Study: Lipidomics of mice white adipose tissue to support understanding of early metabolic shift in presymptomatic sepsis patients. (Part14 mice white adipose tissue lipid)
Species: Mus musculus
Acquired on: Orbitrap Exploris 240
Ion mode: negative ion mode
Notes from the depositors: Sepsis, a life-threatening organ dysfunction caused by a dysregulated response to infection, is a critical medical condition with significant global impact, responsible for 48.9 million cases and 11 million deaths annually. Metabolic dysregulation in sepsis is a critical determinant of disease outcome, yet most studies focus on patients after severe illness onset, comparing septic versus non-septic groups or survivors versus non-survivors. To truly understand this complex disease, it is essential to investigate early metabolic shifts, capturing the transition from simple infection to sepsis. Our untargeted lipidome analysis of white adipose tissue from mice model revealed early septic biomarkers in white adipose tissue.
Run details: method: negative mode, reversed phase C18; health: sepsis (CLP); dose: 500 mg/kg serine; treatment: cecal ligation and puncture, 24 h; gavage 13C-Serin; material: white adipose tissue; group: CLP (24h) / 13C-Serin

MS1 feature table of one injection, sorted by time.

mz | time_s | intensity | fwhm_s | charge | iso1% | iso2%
1240.139 | 792 | 6.2e5 | 5 | 1 | 61 | 53
1490.113 | 792 | 4.4e5 | 3 | 1 | 107 | 43
726.623 | 792 | 4.4e5 | 6 | - | - | -
1003.468 | 792 | 3.7e5 | 5 | - | - | -
828.516 | 792 | 3.6e5 | 6 | - | - | -
954.121 | 792 | 3.5e5 | 5 | - | - | -
829.527 | 792 | 3.4e5 | 5 | - | - | -
636.557 | 792 | 3.1e5 | 3 | - | - | -
1011.490 | 792 | 2.6e5 | 5 | - | - | -
1187.163 | 792 | 2.4e5 | 5 | - | - | -
807.550 | 792 | 2.3e5 | 5 | - | - | -
1226.148 | 792 | 2.2e5 | 6 | 1 | 84 | -
1207.140 | 792 | 2.2e5 | 5 | - | - | -
953.120 | 792 | 2.2e5 | 6 | - | - | -
864.500 | 792 | 2.1e5 | 5 | - | - | -
877.208 | 792 | 2.0e5 | 5 | - | - | -
803.196 | 792 | 2.0e5 | 5 | - | - | -
1205.135 | 792 | 1.9e5 | 6 | - | - | -
1476.428 | 792 | 1.6e5 | 6 | - | - | -
752.559 | 792 | 1.1e6 | 6 | 1 | 57 | -
893.155 | 792 | 8.8e5 | 7 | 1 | 76 | -
1079.188 | 792 | 8.6e5 | 6 | 1 | 91 | 92
803.105 | 792 | 7.1e5 | 8 | 1 | 82 | 71
942.499 | 792 | 6.9e5 | 5 | 1 | 71 | -
1003.170 | 792 | 4.3e5 | 5 | - | - | -
1001.171 | 792 | 3.6e5 | 3 | 1 | 86 | -
842.521 | 792 | 3.0e5 | 5 | - | - | -
1153.195 | 792 | 3.0e5 | 6 | 1 | 106 | 79
858.536 | 792 | 2.9e5 | 5 | 1 | 68 | -
377.273 | 792 | 2.1e5 | 27 | - | - | -
1085.218 | 793 | 7.6e5 | 3 | 1 | 99 | 98
770.650 | 793 | 5.2e5 | 4 | 1 | 34 | -
802.513 | 793 | 4.6e5 | 6 | 1 | 67 | -
842.590 | 793 | 4.6e5 | 8 | 1 | 66 | -
889.478 | 793 | 2.7e5 | 6 | - | - | -
343.994 | 793 | 2.2e5 | 23 | - | - | -
896.154 | 794 | 3.9e5 | 6 | - | - | -
1381.856 | 794 | 6.3e5 | 5 | 1 | 87 | 39
219.845 | 794 | 4.3e5 | 21 | - | - | -
778.356 | 794 | 4.1e5 | 3 | 1 | 65 | 105
1449.842 | 794 | 2.3e5 | 3 | - | - | -
838.557 | 794 | 2.0e5 | 8 | - | - | -
782.351 | 794 | 1.9e5 | 4 | - | - | -
662.572 | 794 | 1.7e5 | 3 | - | - | -
761.576 | 795 | 5.2e5 | 5 | - | - | -
493.242 | 795 | 4.0e5 | 23 | - | - | -
764.559 | 795 | 2.7e5 | 4 | 1 | 67 | -
522.195 | 795 | 1.4e5 | 14 | - | - | -
1086.129 | 796 | 1.0e6 | 6 | 1 | 86 | 58
1085.128 | 796 | 8.6e5 | 6 | - | - | -
895.155 | 796 | 6.1e5 | 8 | - | - | -
778.575 | 796 | 5.7e5 | 6 | 1 | 55 | -
911.649 | 796 | 3.3e5 | 6 | 1 | 63 | -
708.614 | 796 | 2.2e5 | 4 | 1 | 58 | -
1355.838 | 796 | 1.6e5 | 3 | 1 | 84 | -
698.585 | 796 | 1.4e5 | 3 | - | - | -
995.074 | 796 | 1.4e5 | 3 | 1 | 66 | 63
692.583 | 796 | 1.1e6 | 5 | 1 | 46 | 13
794.570 | 796 | 8.1e5 | 5 | 1 | 45 | -
820.585 | 796 | 7.3e5 | 4 | 1 | 49 | -
760.571 | 796 | 6.6e5 | 4 | - | - | -
682.554 | 796 | 5.8e5 | 5 | 1 | 43 | 42
709.573 | 796 | 3.5e5 | 5 | 1 | 53 | -
1221.185 | 796 | 2.0e5 | 5 | 1 | 106 | -
861.672 | 796 | 1.9e5 | 4 | - | - | -
646.577 | 796 | 1.7e5 | 4 | - | - | -
852.656 | 797 | 1.0e6 | 4 | 1 | 56 | 21
817.645 | 797 | 7.5e5 | 5 | 1 | 65 | -
858.671 | 797 | 7.5e5 | 5 | 1 | 48 | 19
1161.217 | 797 | 6.5e5 | 4 | 1 | 104 | 95
857.675 | 797 | 6.3e5 | 5 | - | - | -
494.106 | 797 | 4.3e5 | 8 | 1 | 33 | -
790.597 | 797 | 3.3e5 | 6 | 1 | 45 | 25
842.632 | 797 | 2.8e5 | 4 | - | - | -
920.643 | 797 | 2.4e5 | 4 | 1 | 56 | -
926.658 | 797 | 1.5e5 | 3 | 1 | 62 | -
785.478 | 798 | 4.4e5 | 4 | 1 | 56 | -
713.517 | 798 | 4.3e5 | 3 | 1 | 49 | -
703.451 | 798 | 2.8e5 | 4 | 1 | 54 | -
949.163 | 798 | 2.7e5 | 4 | 1 | 85 | 87
781.506 | 798 | 2.2e5 | 3 | 1 | 46 | -
848.635 | 798 | 1.9e5 | 5 | 1 | 75 | 51
493.111 | 798 | 1.4e5 | 7 | - | - | -
1040.214 | 798 | 1.4e5 | 4 | 1 | 90 | 86
794.374 | 798 | 6.0e5 | 5 | 1 | 51 | 78
659.481 | 798 | 2.6e5 | 3 | 1 | 44 | 37
804.403 | 798 | 1.9e5 | 3 | 1 | 42 | -
826.640 | 798 | 1.8e5 | 4 | 1 | 50 | -
371.066 | 798 | 1.5e5 | 5 | - | - | -
494.245 | 798 | 1.4e5 | 21 | - | - | -
205.840 | 799 | 2.8e5 | 8 | - | - | -
872.682 | 799 | 2.8e5 | 5 | - | - | -
712.609 | 799 | 1.8e5 | 5 | 1 | 51 | -
496.103 | 799 | 1.5e5 | 7 | - | - | -
492.109 | 800 | 4.6e5 | 8 | - | - | -
207.837 | 800 | 2.6e5 | 10 | - | - | -
760.345 | 800 | 2.5e5 | 3 | 1 | 52 | 107
816.613 | 800 | 2.1e5 | 7 | - | - | -
255.822 | 800 | 1.5e5 | 8 | - | - | -
747.386 | 800 | 1.6e5 | 3 | - | - | -
